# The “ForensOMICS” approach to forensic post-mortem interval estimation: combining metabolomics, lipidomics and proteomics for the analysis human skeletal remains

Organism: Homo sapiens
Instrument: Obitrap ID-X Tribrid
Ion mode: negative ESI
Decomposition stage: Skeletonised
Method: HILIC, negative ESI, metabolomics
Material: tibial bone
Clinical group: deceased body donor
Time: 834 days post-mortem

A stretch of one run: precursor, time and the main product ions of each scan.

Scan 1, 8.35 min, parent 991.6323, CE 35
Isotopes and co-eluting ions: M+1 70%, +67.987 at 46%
strong (>30%): 112.9850 795.6355 477.5390 903.9176 365.9483 894.6696 503.6852 358.2322 385.2412 226.1119 180.2342 145.1199

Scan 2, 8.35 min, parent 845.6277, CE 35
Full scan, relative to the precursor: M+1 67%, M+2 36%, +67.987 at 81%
strong (>30%): 796.6375 605.1187 366.9812 240.9574 280.8289 406.0174 202.9626 238.9292 161.8451

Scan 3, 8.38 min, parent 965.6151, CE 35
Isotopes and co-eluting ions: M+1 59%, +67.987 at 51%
strong (>30%): 339.8753 266.0418 136.0252 379.2498 248.8593 352.8984 337.9862 138.0591 100.9856 103.9491

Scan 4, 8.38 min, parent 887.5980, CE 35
strong (>30%): 306.9049 433.0403 560.7641 770.9155 210.9419 100.9330 127.8746 103.8984 95.9170

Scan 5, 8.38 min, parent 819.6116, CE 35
strong (>30%): 769.6206
medium (5-30%): 668.9918 481.1944 807.2875 296.0850 269.7434 121.1407 133.0238 119.0621 90.9098

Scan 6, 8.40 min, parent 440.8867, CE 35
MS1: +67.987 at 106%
strong (>30%): 174.9551 304.9124 146.9604
medium (5-30%): 115.8423 281.1308 119.0734 222.8458

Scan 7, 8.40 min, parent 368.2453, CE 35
strong (>30%): 324.0918 224.0759 296.0968
medium (5-30%): 199.0437 349.2381 165.9972

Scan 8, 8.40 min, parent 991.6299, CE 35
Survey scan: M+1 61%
strong (>30%): 958.3432 339.8763 212.1697 211.1333 169.0918 199.9553 193.2073 123.8770 121.1312

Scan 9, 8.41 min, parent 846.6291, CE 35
strong (>30%): 796.6379 834.5579 427.4674 565.8770 689.4197 254.1366 275.2066 216.7859 277.8521 171.8038 273.0322 142.9275 150.0789 132.8924 127.0239 95.9589

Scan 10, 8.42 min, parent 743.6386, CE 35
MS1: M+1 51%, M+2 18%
strong (>30%): 697.3812 416.0613 429.8788 262.1139 136.8237 274.9505 165.0492 114.1351 161.0734 126.0646
medium (5-30%): 103.9896 94.0686 107.8918 93.9540

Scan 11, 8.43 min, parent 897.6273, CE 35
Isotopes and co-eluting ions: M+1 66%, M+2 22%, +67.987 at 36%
strong (>30%): 761.4212 112.9850 688.3455 616.0463 308.1479 209.8508 292.2951 262.7400 122.0139 132.8471 104.0065 104.1423

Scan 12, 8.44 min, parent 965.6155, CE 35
strong (>30%): 540.7330 538.6804 798.7935 829.4293 151.0536 165.9160 120.8919 106.9225

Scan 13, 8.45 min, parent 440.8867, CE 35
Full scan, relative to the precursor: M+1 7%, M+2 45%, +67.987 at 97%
strong (>30%): 174.9552 304.9126
medium (5-30%): 146.9604 198.7960 427.7575 434.7047 343.9319 104.9458
weak (<5%): 386.4524

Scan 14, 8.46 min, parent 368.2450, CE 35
strong (>30%): 324.0914 224.0757 296.0963 90.0024 251.9983 315.0077 296.1153
medium (5-30%): 136.0017 85.8994 84.0656

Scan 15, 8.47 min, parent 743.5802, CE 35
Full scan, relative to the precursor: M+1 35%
strong (>30%): 697.3812 538.6226 608.5394 329.7534 319.2006 611.3056 107.8438 156.1562 124.1169 102.9560

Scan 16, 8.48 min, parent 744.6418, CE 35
strong (>30%): 729.9929 352.2300 551.2957 264.9673 406.8001 230.0470 307.7888 252.8051 331.2658 91.1099

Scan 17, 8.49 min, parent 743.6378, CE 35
strong (>30%): 697.3798 638.8857 454.2158 301.2132 318.0820 161.1120 279.1838
medium (5-30%): 162.9174 130.1511 136.0579 128.1535 96.9600

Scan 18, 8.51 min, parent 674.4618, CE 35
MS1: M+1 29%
strong (>30%): 558.4094 674.4622
medium (5-30%): 261.1304 481.4405 210.0801 139.0392
weak (<5%): 427.4867 250.0016 368.1313 148.1053 162.9590 239.8855 181.0583

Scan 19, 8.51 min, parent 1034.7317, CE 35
strong (>30%): 989.7278 539.0737 359.4340 953.5892 176.9512 344.0995 474.6672 248.2171 701.0811 179.0312 701.2719 190.2214 110.0400 155.8946 101.9087 115.8985
medium (5-30%): 102.9822

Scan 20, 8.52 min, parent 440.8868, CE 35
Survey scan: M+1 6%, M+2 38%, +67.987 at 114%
strong (>30%): 174.9552 304.9127
medium (5-30%): 146.9605
weak (<5%): 158.1001 156.0414 202.8728 293.0179 102.9420 148.1676 435.5146 98.0758

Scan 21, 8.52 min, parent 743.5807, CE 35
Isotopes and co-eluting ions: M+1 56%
strong (>30%): 697.3797 415.1328 285.7266 199.8146 210.0877 163.0819 145.1838 150.8776 116.0365 122.0923 99.1382
medium (5-30%): 104.0681 96.0196 88.1175

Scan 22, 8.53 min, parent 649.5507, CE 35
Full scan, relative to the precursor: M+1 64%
strong (>30%): 84.0086 564.5312 516.3655 175.9300 93.0086 401.8432 438.6688 143.0441 81.0610

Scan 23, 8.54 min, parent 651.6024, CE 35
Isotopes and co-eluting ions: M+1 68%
strong (>30%): 174.9554 242.9420 526.6956 101.0925 613.3804 282.0167 450.7370 144.8663 122.0960 393.1509

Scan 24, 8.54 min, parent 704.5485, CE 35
strong (>30%): 139.0073
medium (5-30%): 636.8205 96.9599 132.0214 185.9389 171.8466 167.1420 117.9064 133.8343 648.0608 120.1450 82.0194

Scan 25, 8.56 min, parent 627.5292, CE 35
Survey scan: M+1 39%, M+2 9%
strong (>30%): 422.2523 505.4290 395.2171 344.3893 582.9568 477.0746 624.9176 158.0458

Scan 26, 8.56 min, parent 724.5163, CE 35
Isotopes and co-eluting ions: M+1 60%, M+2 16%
strong (>30%): 158.9758 100.9337 115.9208
weak (<5%): 263.2984 339.6530 97.0953 98.8994

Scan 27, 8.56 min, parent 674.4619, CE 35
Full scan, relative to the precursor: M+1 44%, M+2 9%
strong (>30%): 558.4091 674.4618
medium (5-30%): 261.1303 628.5778 543.3865
weak (<5%): 257.1533 481.4393 451.6793 134.1413 350.1141 99.9535 230.2085 648.6008

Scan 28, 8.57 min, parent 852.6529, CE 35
strong (>30%): 806.6470 250.1304 180.9284 550.3174 596.0402
medium (5-30%): 304.9191 240.7840 219.0682 160.0170 158.1470 112.1000 141.9754 111.9799 98.0377

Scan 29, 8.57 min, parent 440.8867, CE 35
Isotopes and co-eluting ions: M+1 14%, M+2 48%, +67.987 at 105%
strong (>30%): 174.9551 304.9125 146.9603
medium (5-30%): 100.8962 384.9276
weak (<5%): 88.9378

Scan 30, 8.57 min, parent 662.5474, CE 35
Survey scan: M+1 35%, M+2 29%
strong (>30%): 626.5706 662.5473
medium (5-30%): 517.3710 338.9151 138.0378 121.8308 100.0788 92.0573 99.0259
